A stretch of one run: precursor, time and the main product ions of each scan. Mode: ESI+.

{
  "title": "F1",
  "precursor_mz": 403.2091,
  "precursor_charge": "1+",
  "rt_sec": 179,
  "data": {"403.210": 100, "325.956": 5, "206.154": 6, "149.096": 6, "137.060": 9, "131.085": 7, "121.065": 5, "119.086": 5, "105.070": 9, "95.085": 5, "93.070": 8, "86.096": 7, "84.081": 6, "81.070": 19, "79.055": 11, "71.050": 5, "70.066": 9, "67.054": 7}
}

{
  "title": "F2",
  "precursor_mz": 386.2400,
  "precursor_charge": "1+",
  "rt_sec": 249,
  "data": {"386.239": 100, "105.070": 8, "95.086": 7, "87.044": 14, "80.948": 10, "71.049": 7, "67.022": 6}
}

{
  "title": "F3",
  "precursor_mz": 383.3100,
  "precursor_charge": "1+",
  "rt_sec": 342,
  "data": {"82.945": 8, "80.948": 100}
}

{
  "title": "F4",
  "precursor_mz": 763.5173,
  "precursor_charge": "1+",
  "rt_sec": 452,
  "data": {"101.071": 100, "60.045": 10, "59.061": 41}
}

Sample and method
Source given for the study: environmental samples
Acquired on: Q Exactive
Preparation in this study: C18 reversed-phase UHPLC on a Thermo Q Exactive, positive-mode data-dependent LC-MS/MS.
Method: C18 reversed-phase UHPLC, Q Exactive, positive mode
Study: EMP 500 Metabolomics
Accession: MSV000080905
